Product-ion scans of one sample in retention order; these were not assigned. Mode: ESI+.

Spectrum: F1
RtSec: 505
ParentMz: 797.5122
89.062 (5)
337.102 (9)
338.103 (6)
341.197 (6)
365.138 (7)
367.108 (5)
445.307 (13)
451.279 (5)
483.377 (11)
495.252 (9)
776.524 (6)
777.544 (9)
795.519 (5)
797.513 (100)

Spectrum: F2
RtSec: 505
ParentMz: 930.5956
188.105 (5)
283.263 (5)
315.286 (6)
337.102 (20)
338.105 (8)
411.231 (5)
490.339 (5)
526.520 (5)
615.420 (13)
909.613 (9)
911.604 (5)
927.450 (10)
928.471 (7)
930.600 (100)

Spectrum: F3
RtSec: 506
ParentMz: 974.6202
193.126 (8)
247.150 (7)
263.205 (6)
283.143 (6)
435.242 (8)
530.351 (5)
544.655 (5)
673.394 (5)
767.350 (6)
907.555 (8)
908.571 (5)
953.651 (7)
971.589 (6)
974.628 (100)

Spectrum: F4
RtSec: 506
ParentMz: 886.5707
177.111 (8)
226.954 (10)
229.144 (7)
261.218 (7)
354.200 (6)
367.114 (9)
489.329 (7)
489.483 (6)
490.344 (7)
507.259 (6)
571.305 (7)
575.331 (9)
866.598 (9)
886.568 (100)

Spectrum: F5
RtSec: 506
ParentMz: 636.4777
117.093 (22)
175.134 (33)
233.174 (18)
291.211 (12)
304.213 (9)
325.196 (81)
326.204 (9)
337.103 (100)
349.254 (9)
365.133 (8)
411.364 (8)
633.414 (10)
633.485 (11)
634.417 (11)

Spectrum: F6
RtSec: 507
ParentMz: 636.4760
117.090 (49)
157.121 (12)
175.131 (46)
233.174 (42)
291.212 (18)
325.198 (100)
326.202 (17)
337.103 (73)
338.110 (19)
411.368 (11)
505.333 (11)
633.451 (18)
634.392 (11)
636.472 (12)

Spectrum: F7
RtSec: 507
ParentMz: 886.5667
133.084 (7)
151.117 (5)
195.137 (7)
218.119 (5)
227.123 (9)
237.133 (6)
293.213 (6)
411.135 (6)
445.319 (11)
479.182 (5)
533.367 (7)
866.587 (6)
884.627 (6)
886.573 (100)

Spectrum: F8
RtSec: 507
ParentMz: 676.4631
163.075 (4)
337.103 (45)
338.107 (3)
365.134 (100)
366.136 (9)
496.396 (3)
512.430 (12)
513.435 (9)
514.407 (29)
515.408 (8)
516.411 (3)
674.482 (3)

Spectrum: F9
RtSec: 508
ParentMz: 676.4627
163.075 (7)
337.103 (50)
338.105 (4)
365.134 (100)
366.137 (10)
512.432 (13)
513.434 (5)
514.408 (17)
515.410 (8)

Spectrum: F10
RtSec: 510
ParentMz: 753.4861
163.107 (3)
180.111 (3)
301.177 (3)
323.086 (6)
337.104 (6)
367.107 (7)
411.141 (3)
437.259 (3)
437.279 (4)
489.346 (4)
525.279 (3)
601.315 (6)
751.469 (6)
753.484 (100)

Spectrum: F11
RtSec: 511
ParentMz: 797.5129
217.105 (6)
337.102 (7)
338.101 (3)
365.137 (4)
401.269 (3)
445.309 (11)
446.313 (4)
481.274 (22)
482.278 (11)
483.386 (4)
601.301 (7)
776.542 (3)
777.539 (6)
797.512 (100)

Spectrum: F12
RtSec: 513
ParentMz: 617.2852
125.002 (12)
139.113 (7)
177.103 (8)
181.088 (8)
203.057 (8)
255.131 (7)
258.233 (7)
283.032 (8)
337.102 (16)
544.216 (7)
561.221 (7)
614.432 (8)
615.428 (54)
617.284 (100)

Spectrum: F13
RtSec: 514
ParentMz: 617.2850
120.041 (4)
149.057 (4)
185.133 (4)
203.135 (5)
401.281 (4)
406.174 (4)
445.301 (5)
459.271 (8)
561.332 (4)
599.391 (4)
614.396 (5)
615.372 (10)
615.430 (21)
617.282 (100)

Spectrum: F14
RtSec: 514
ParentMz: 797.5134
217.106 (7)
337.100 (23)
338.108 (8)
367.106 (6)
445.311 (4)
481.275 (64)
482.284 (18)
483.376 (9)
601.306 (12)
602.308 (6)
776.530 (5)
777.571 (5)
795.502 (3)
797.512 (100)

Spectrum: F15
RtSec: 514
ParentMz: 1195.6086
601.310 (15)
602.313 (5)
617.284 (100)
618.287 (24)
619.280 (10)

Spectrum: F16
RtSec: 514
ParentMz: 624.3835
180.989 (44)
187.132 (8)
235.001 (13)
237.051 (14)
244.983 (14)
262.994 (100)
263.995 (9)
264.998 (9)
319.057 (15)
411.354 (12)
449.187 (10)
579.321 (8)
621.398 (11)
622.419 (10)

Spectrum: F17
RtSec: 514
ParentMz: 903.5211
601.308 (100)
602.310 (25)
603.322 (8)
899.574 (4)

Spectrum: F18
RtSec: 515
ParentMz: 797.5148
323.081 (4)
337.103 (36)
338.110 (5)
367.112 (4)
481.276 (100)
482.280 (33)
483.278 (6)
483.384 (8)
484.377 (4)
601.309 (7)
797.513 (58)

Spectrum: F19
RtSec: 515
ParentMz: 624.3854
180.993 (18)
198.999 (22)
219.004 (20)
234.999 (24)
262.994 (100)
292.065 (11)
319.053 (12)
375.119 (17)
393.127 (11)
401.289 (11)
437.237 (10)
481.255 (14)
621.404 (28)
622.417 (11)

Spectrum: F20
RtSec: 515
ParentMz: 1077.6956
483.373 (3)
497.260 (4)
498.333 (3)
499.371 (25)
500.336 (3)
500.377 (11)
501.295 (3)
589.886 (3)
601.311 (100)
602.316 (35)
603.312 (3)
617.298 (6)
831.432 (3)
1075.697 (4)

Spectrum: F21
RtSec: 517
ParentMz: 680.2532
337.105 (52)
338.105 (11)
365.134 (100)
366.138 (22)
367.138 (4)

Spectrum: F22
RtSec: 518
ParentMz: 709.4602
162.114 (5)
227.122 (5)
324.087 (4)
337.104 (8)
365.134 (100)
366.134 (11)
395.231 (5)
401.284 (5)
505.349 (6)
510.450 (9)
528.458 (17)
529.471 (9)
707.472 (8)
709.461 (53)

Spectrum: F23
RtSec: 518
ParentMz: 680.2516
337.103 (47)
338.105 (8)
365.134 (100)
366.140 (20)

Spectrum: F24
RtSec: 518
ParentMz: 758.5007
125.139 (6)
164.924 (11)
184.072 (21)
294.236 (8)
300.287 (6)
321.175 (6)
337.100 (13)
365.148 (7)
445.229 (16)
754.473 (8)
755.486 (17)
756.490 (8)
756.602 (7)
758.502 (100)

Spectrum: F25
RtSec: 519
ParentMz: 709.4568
227.123 (4)
323.084 (10)
337.102 (16)
339.242 (6)
365.134 (100)
366.136 (34)
367.137 (6)
395.236 (15)
395.363 (4)
401.283 (9)
510.448 (4)
553.439 (4)
707.485 (7)
709.459 (62)

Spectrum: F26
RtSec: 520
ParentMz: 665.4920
117.090 (32)
175.132 (61)
233.173 (25)
291.212 (18)
313.188 (14)
325.199 (39)
326.198 (18)
337.106 (42)
365.132 (100)
366.140 (17)
484.437 (42)
485.432 (18)
502.441 (54)
663.439 (29)

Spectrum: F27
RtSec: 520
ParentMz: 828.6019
133.084 (12)
177.110 (11)
309.278 (100)
310.282 (21)
335.290 (4)
337.100 (6)
353.302 (6)
365.130 (5)
441.348 (4)
483.384 (4)
523.281 (5)
811.572 (5)
825.470 (3)
828.602 (15)

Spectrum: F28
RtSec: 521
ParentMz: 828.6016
89.061 (3)
133.084 (9)
177.114 (9)
221.140 (3)
309.278 (100)
310.280 (24)
311.287 (3)
483.383 (3)
487.320 (4)
687.408 (3)
811.569 (5)
828.602 (15)

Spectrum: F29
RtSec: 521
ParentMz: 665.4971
117.092 (71)
157.120 (23)
175.129 (48)
233.171 (60)
291.214 (45)
325.195 (58)
326.201 (29)
337.105 (32)
349.257 (40)
365.137 (100)
407.297 (19)
484.439 (36)
502.441 (20)
663.457 (23)

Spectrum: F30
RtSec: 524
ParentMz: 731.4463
95.088 (5)
163.076 (6)
203.183 (5)
227.124 (9)
337.155 (5)
338.105 (10)
365.142 (6)
415.252 (6)
415.312 (5)
538.444 (7)
728.460 (5)
729.405 (8)
729.454 (8)
731.439 (100)

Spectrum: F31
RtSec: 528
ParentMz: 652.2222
309.278 (44)
310.281 (7)
337.103 (100)
338.107 (20)
339.104 (4)

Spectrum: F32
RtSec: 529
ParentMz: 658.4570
116.074 (3)
144.110 (3)
173.122 (3)
275.087 (4)
309.265 (4)
310.278 (12)
312.285 (5)
446.327 (3)
492.321 (3)
503.294 (7)
643.456 (6)
655.447 (3)
656.452 (4)
658.455 (100)

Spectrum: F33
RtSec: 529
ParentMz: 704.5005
157.119 (7)
163.077 (10)
175.134 (9)
186.124 (8)
233.173 (8)
273.192 (6)
365.134 (100)
366.140 (16)
409.262 (6)
687.475 (62)
688.480 (21)
689.481 (9)
701.480 (50)
702.495 (37)

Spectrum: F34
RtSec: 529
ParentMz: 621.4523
87.046 (31)
115.079 (32)
195.100 (29)
221.137 (50)
261.177 (30)
279.178 (38)
291.191 (31)
293.216 (36)
309.133 (32)
365.131 (56)
365.262 (36)
435.334 (31)
619.433 (100)
619.522 (52)

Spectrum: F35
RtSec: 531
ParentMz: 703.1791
117.093 (19)
163.076 (15)
175.129 (17)
233.166 (12)
349.062 (19)
365.132 (87)
367.062 (12)
407.303 (15)
423.127 (16)
679.454 (11)
687.480 (100)
688.487 (42)
701.424 (30)
701.481 (37)

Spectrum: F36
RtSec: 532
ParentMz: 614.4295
102.067 (4)
177.126 (6)
187.037 (4)
203.015 (8)
253.141 (5)
275.084 (5)
309.273 (6)
317.169 (15)
337.102 (11)
338.102 (8)
599.436 (12)
611.428 (5)
612.400 (7)
614.432 (100)

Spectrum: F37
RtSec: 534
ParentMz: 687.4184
117.094 (6)
119.083 (5)
138.092 (5)
261.109 (5)
353.044 (5)
362.126 (5)
379.308 (4)
383.107 (4)
415.276 (4)
683.460 (4)
684.471 (4)
685.459 (13)
685.479 (14)
687.415 (100)

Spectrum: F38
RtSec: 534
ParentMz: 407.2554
109.002 (8)
118.988 (24)
136.999 (100)
137.136 (7)
146.981 (9)
164.995 (84)
183.004 (21)
193.059 (7)
207.110 (7)
230.166 (7)
269.227 (7)
283.258 (17)
284.264 (13)
366.150 (7)

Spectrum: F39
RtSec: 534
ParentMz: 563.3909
207.099 (6)
207.134 (24)
249.143 (3)
251.122 (9)
309.277 (100)
310.280 (22)

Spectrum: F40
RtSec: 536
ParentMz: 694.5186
115.074 (33)
117.090 (61)
157.123 (27)
175.132 (86)
233.174 (100)
291.213 (30)
302.202 (27)
309.279 (47)
337.101 (50)
349.258 (39)
389.251 (32)
407.303 (27)
447.293 (25)
483.355 (32)

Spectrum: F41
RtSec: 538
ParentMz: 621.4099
146.983 (8)
221.007 (11)
239.015 (16)
257.024 (10)
267.013 (13)
267.088 (11)
285.026 (24)
313.234 (26)
323.144 (14)
357.260 (17)
393.201 (19)
567.272 (16)
619.432 (9)
621.407 (100)

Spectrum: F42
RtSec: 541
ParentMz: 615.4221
124.997 (4)
177.162 (3)
193.082 (2)
195.097 (2)
203.012 (2)
211.028 (2)
311.071 (2)
317.171 (6)
409.377 (3)
443.378 (2)
599.426 (3)
601.456 (2)
613.432 (15)
615.422 (100)

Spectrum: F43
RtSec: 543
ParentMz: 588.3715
165.019 (9)
190.997 (14)
209.008 (49)
237.001 (100)
238.002 (9)
239.011 (4)
255.012 (58)
256.019 (7)
257.018 (4)
271.009 (3)
305.245 (4)
311.074 (16)
319.191 (3)
585.427 (5)

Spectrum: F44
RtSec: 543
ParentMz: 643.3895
133.084 (4)
223.023 (5)
248.995 (13)
267.012 (42)
268.015 (7)
297.279 (11)
313.019 (13)
337.100 (13)
338.098 (5)
349.158 (4)
365.133 (14)
397.145 (4)
641.459 (9)
643.387 (100)

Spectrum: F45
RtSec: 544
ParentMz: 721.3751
133.086 (7)
233.039 (5)
337.107 (9)
338.113 (5)
341.239 (4)
350.980 (5)
356.227 (5)
365.126 (5)
440.127 (5)
533.298 (5)
665.307 (10)
701.489 (7)
719.507 (5)
721.373 (100)

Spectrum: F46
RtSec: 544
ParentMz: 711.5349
229.154 (7)
323.088 (10)
337.096 (17)
357.261 (8)
365.131 (11)
366.133 (12)
397.293 (7)
401.279 (8)
529.427 (8)
571.389 (10)
708.397 (30)
708.451 (10)
709.456 (74)
711.533 (100)

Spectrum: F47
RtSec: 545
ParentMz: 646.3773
149.056 (12)
193.011 (8)
248.999 (9)
255.158 (10)
267.014 (46)
285.020 (20)
311.012 (9)
313.018 (35)
337.104 (9)
365.135 (31)
643.391 (100)
643.472 (21)
644.405 (49)
644.481 (10)

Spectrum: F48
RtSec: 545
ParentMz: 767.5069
177.114 (12)
195.121 (14)
199.130 (22)
217.094 (9)
310.279 (11)
323.086 (12)
337.099 (31)
365.143 (12)
451.317 (13)
451.349 (10)
763.493 (10)
765.397 (16)
765.544 (9)
767.505 (100)

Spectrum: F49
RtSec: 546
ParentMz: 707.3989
115.131 (7)
195.121 (21)
317.009 (8)
365.134 (100)
366.139 (26)
367.138 (8)
377.333 (6)
571.388 (8)
621.410 (6)
651.340 (6)
704.448 (6)
705.381 (79)
705.477 (7)
707.392 (88)

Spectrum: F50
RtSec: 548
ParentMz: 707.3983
195.121 (10)
317.004 (15)
335.014 (6)
337.099 (8)
357.258 (6)
365.133 (100)
366.139 (26)
367.140 (6)
377.334 (10)
577.264 (6)
649.315 (6)
705.385 (31)
705.446 (7)
707.401 (55)

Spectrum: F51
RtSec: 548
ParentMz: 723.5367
117.091 (35)
157.122 (12)
175.131 (36)
233.172 (26)
309.221 (13)
337.094 (18)
349.258 (10)
407.301 (17)
465.342 (13)
505.330 (19)
621.323 (12)
721.375 (100)
721.541 (11)
723.547 (13)

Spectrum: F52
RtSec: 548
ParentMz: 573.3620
139.040 (6)
165.014 (6)
167.031 (7)
183.027 (21)
211.024 (17)
238.994 (5)
239.018 (18)
240.015 (6)
255.212 (5)
257.029 (100)
258.032 (22)
313.092 (6)
571.324 (5)
571.420 (9)

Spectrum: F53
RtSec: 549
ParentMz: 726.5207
117.089 (62)
175.134 (54)
176.135 (38)
233.173 (87)
291.218 (49)
337.103 (43)
349.258 (37)
365.132 (36)
447.291 (49)
505.322 (36)
723.394 (47)
723.477 (100)
724.483 (68)
726.518 (53)

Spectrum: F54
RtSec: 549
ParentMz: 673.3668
109.062 (2)
218.195 (3)
321.030 (3)
379.209 (3)
407.202 (34)
408.209 (6)
499.242 (3)
543.226 (3)
617.301 (9)
618.306 (10)
670.472 (2)
671.465 (5)
671.510 (3)
673.367 (100)

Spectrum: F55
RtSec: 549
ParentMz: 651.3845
207.005 (10)
232.984 (6)
250.992 (7)
278.989 (49)
279.995 (4)
296.998 (8)
335.049 (9)
337.104 (100)
338.107 (13)
409.125 (6)
649.441 (3)
649.487 (3)

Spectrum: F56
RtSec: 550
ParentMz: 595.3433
199.130 (2)
257.023 (3)
258.033 (3)
259.037 (2)
465.207 (6)
466.212 (2)
483.218 (2)
493.275 (2)
521.276 (1)
537.261 (2)
539.281 (20)
540.284 (6)
593.326 (2)
595.343 (100)

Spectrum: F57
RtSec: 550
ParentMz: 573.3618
139.041 (5)
165.016 (12)
171.029 (25)
183.027 (16)
185.046 (5)
193.009 (9)
211.023 (19)
239.017 (28)
243.011 (10)
257.028 (100)
258.032 (16)
337.100 (8)
365.134 (4)
571.410 (4)

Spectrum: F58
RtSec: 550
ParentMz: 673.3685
149.057 (6)
163.077 (5)
279.119 (10)
377.084 (6)
407.202 (46)
408.205 (14)
543.239 (7)
561.230 (8)
573.313 (7)
617.301 (12)
618.309 (9)
671.434 (6)
671.463 (7)
673.369 (100)

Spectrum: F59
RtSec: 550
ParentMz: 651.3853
204.988 (4)
207.002 (12)
232.981 (8)
260.980 (5)
263.071 (7)
278.990 (47)
296.997 (12)
335.053 (8)
337.103 (100)
338.108 (25)
339.105 (5)
365.136 (6)
409.127 (6)
649.471 (5)

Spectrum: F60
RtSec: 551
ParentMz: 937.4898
117.091 (5)
254.172 (5)
261.178 (4)
421.361 (5)
485.362 (5)
529.353 (5)
573.067 (5)
593.316 (12)
595.344 (100)
596.347 (40)
597.353 (9)
762.465 (6)
935.592 (8)
935.691 (5)

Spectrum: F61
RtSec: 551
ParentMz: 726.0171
117.091 (33)
118.095 (16)
157.124 (23)
175.132 (100)
186.119 (26)
233.173 (67)
291.218 (37)
331.211 (16)
389.248 (30)
407.296 (23)
447.288 (39)
621.415 (19)
723.474 (35)
726.014 (16)

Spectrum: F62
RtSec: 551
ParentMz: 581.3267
107.088 (9)
143.106 (13)
205.014 (13)
252.248 (8)
271.157 (9)
301.252 (10)
479.248 (18)
480.258 (12)
481.263 (11)
513.363 (10)
526.286 (10)
577.382 (10)
578.433 (10)
581.327 (100)

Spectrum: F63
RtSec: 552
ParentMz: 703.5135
117.091 (7)
175.134 (10)
233.171 (14)
365.136 (19)
369.083 (13)
425.146 (10)
447.292 (7)
522.447 (7)
540.458 (56)
541.466 (23)
542.441 (100)
543.442 (35)
701.426 (20)
701.517 (12)

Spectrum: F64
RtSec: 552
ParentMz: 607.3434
93.101 (8)
145.106 (7)
157.123 (7)
225.004 (14)
271.014 (9)
289.045 (14)
299.273 (7)
549.275 (11)
551.283 (12)
552.291 (9)
605.328 (26)
605.398 (13)
605.435 (12)
607.343 (100)

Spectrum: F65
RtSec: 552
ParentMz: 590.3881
190.996 (16)
199.136 (17)
209.005 (85)
211.022 (13)
227.020 (30)
237.004 (69)
255.011 (98)
256.017 (16)
257.030 (100)
258.032 (15)
265.066 (25)
311.074 (25)
313.092 (13)
537.268 (45)

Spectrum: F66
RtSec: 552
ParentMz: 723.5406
117.089 (66)
157.121 (23)
175.132 (73)
186.125 (29)
233.174 (100)
291.215 (55)
349.258 (30)
389.249 (26)
407.295 (22)
447.288 (30)
505.332 (27)
542.443 (24)
621.417 (26)
723.530 (22)

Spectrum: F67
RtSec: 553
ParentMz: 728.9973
117.090 (26)
157.121 (23)
175.133 (34)
186.123 (26)
233.172 (48)
273.188 (21)
389.247 (40)
447.290 (36)
505.329 (29)
563.374 (21)
726.019 (28)
726.486 (29)
727.492 (24)
728.999 (100)

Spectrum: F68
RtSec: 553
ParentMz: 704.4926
176.134 (13)
233.175 (27)
351.076 (25)
365.134 (100)
377.322 (19)
425.140 (17)
540.462 (55)
541.465 (19)
542.437 (73)
543.445 (16)
687.478 (12)
701.435 (26)
702.441 (16)
702.512 (29)

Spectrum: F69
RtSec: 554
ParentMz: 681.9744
87.044 (4)
117.091 (4)
175.131 (4)
203.129 (8)
215.165 (4)
271.088 (4)
337.103 (29)
338.105 (7)
349.255 (3)
365.133 (54)
366.138 (21)
679.403 (100)
680.405 (46)

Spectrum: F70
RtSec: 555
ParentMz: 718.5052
175.134 (12)
233.173 (21)
251.182 (11)
291.211 (13)
365.131 (13)
389.255 (13)
407.303 (14)
542.438 (14)
556.451 (100)
557.460 (29)
701.494 (13)
702.489 (20)
715.442 (18)
718.514 (21)

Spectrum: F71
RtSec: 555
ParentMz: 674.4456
149.058 (11)
233.076 (10)
249.070 (17)
251.124 (13)
277.070 (30)
279.123 (23)
295.076 (14)
305.065 (100)
323.076 (82)
333.129 (13)
337.098 (20)
379.135 (41)
407.205 (34)
435.203 (19)

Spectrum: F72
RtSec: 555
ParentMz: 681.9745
117.088 (4)
229.031 (3)
253.068 (3)
271.077 (6)
337.104 (31)
338.104 (9)
365.134 (55)
366.136 (14)
369.226 (3)
457.273 (5)
509.398 (4)
679.401 (100)
680.405 (59)

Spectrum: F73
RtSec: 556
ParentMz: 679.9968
261.172 (8)
285.097 (5)
319.203 (6)
337.103 (43)
338.107 (14)
365.135 (100)
366.139 (15)
367.139 (5)
389.249 (5)
401.210 (7)
662.585 (5)
677.372 (5)
677.446 (5)
678.382 (6)

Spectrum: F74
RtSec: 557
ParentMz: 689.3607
197.008 (14)
198.009 (6)
215.019 (7)
227.130 (9)
272.087 (7)
401.219 (6)
407.231 (7)
423.194 (13)
479.260 (54)
497.273 (24)
498.271 (13)
687.415 (31)
687.489 (35)
689.365 (100)

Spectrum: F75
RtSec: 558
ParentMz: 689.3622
169.013 (15)
197.007 (20)
225.074 (15)
243.082 (12)
423.199 (17)
479.261 (30)
480.267 (12)
497.268 (40)
498.274 (12)
545.306 (11)
545.333 (13)
687.411 (33)
687.491 (31)
689.364 (100)

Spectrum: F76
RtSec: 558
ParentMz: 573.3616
117.066 (5)
165.017 (11)
167.035 (8)
168.038 (8)
183.028 (15)
211.023 (15)
229.035 (12)
239.020 (7)
249.137 (5)
257.028 (100)
258.036 (10)
309.270 (5)
337.110 (13)
571.413 (12)

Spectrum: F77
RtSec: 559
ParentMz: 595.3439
99.045 (7)
113.099 (6)
133.087 (6)
165.090 (8)
181.119 (6)
199.131 (7)
257.031 (6)
309.278 (17)
310.285 (12)
465.207 (6)
539.283 (16)
540.283 (8)
593.419 (4)
595.343 (100)

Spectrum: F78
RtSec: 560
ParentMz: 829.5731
133.086 (15)
224.173 (9)
289.121 (9)
309.208 (11)
309.273 (9)
337.120 (10)
381.316 (9)
513.278 (10)
575.296 (9)
668.622 (16)
825.552 (19)
826.552 (16)
827.552 (100)
829.568 (34)

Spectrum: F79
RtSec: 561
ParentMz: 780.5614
117.092 (14)
184.070 (14)
233.176 (17)
309.272 (12)
337.098 (25)
338.108 (14)
365.134 (10)
425.306 (14)
465.363 (10)
484.429 (11)
777.402 (12)
778.399 (13)
778.493 (14)
780.560 (100)

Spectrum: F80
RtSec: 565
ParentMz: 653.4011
149.060 (8)
151.113 (8)
151.146 (8)
197.152 (8)
311.293 (71)
312.297 (10)
337.104 (100)
338.112 (21)
343.218 (10)
383.203 (12)
585.414 (67)
586.411 (24)
607.393 (16)
651.476 (17)

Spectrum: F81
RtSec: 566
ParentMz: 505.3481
81.074 (10)
107.082 (6)
125.125 (6)
150.099 (6)
189.147 (5)
199.129 (13)
200.149 (6)
309.277 (17)
365.135 (5)
473.325 (7)
486.363 (5)
503.321 (6)
503.407 (6)
505.352 (100)

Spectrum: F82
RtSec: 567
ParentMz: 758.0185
117.091 (25)
175.131 (28)
186.123 (32)
215.143 (19)
291.213 (15)
389.243 (20)
447.290 (24)
505.337 (18)
560.504 (17)
563.377 (15)
621.416 (18)
722.548 (14)
755.549 (24)
758.016 (100)

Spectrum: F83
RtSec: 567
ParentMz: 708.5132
117.096 (7)
143.105 (7)
175.134 (17)
177.111 (8)
200.129 (6)
233.174 (13)
319.210 (7)
365.137 (29)
395.261 (6)
410.179 (6)
705.380 (100)
705.446 (21)
706.379 (58)
706.470 (17)

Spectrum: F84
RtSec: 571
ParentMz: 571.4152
121.070 (6)
155.071 (5)
177.056 (5)
207.102 (6)
209.119 (5)
217.123 (6)
272.266 (6)
291.253 (5)
323.274 (5)
415.268 (5)
437.296 (6)
442.318 (5)
569.440 (24)
571.419 (100)

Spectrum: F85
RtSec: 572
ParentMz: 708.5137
87.045 (26)
233.175 (29)
251.175 (26)
280.185 (30)
365.133 (100)
379.247 (27)
505.339 (27)
528.369 (25)
705.373 (66)
705.477 (39)
705.549 (25)
706.386 (62)
706.609 (33)
706.844 (22)

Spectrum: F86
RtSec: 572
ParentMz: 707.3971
117.090 (2)
249.001 (3)
295.000 (3)
296.015 (2)
314.025 (3)
365.134 (6)
521.185 (2)
533.267 (4)
577.260 (4)
578.265 (2)
651.329 (11)
652.345 (3)
705.379 (3)
707.396 (100)

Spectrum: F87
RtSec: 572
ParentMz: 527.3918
87.040 (6)
105.073 (6)
107.086 (6)
149.095 (6)
159.114 (6)
199.151 (6)
207.137 (6)
267.273 (7)
276.166 (6)
381.293 (5)
388.262 (5)
392.284 (5)
525.373 (9)
527.391 (100)

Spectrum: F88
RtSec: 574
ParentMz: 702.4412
223.021 (28)
249.003 (17)
251.018 (6)
267.015 (11)
276.999 (6)
295.007 (100)
296.012 (14)
311.002 (5)
313.017 (79)
314.023 (10)
323.070 (6)
369.078 (36)
425.144 (12)
426.145 (6)

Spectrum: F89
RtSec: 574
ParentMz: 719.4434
237.001 (75)
264.997 (85)
310.999 (71)
323.143 (55)
337.102 (63)
339.072 (100)
367.136 (75)
385.073 (57)
395.129 (70)
423.201 (99)
525.264 (65)
531.364 (63)
667.329 (53)
717.452 (72)

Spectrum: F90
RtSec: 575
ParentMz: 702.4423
223.023 (26)
239.016 (11)
249.003 (23)
267.011 (22)
276.998 (13)
292.986 (9)
295.007 (100)
296.008 (24)
311.008 (11)
313.017 (81)
314.018 (10)
315.022 (9)
369.081 (29)
401.226 (9)

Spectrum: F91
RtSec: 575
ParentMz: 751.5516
115.076 (94)
186.124 (55)
215.160 (45)
233.172 (90)
291.219 (44)
321.251 (46)
337.102 (100)
349.253 (55)
545.362 (45)
717.495 (43)
731.504 (56)
748.464 (43)
748.549 (46)
749.401 (78)

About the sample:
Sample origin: Homo sapiens
Acquired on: maXis
Study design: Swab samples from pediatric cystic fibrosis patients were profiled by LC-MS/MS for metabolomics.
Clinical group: pediatric cystic fibrosis
Method: maXis LC-MS/MS
Dataset: Pediatric CF samples
Repository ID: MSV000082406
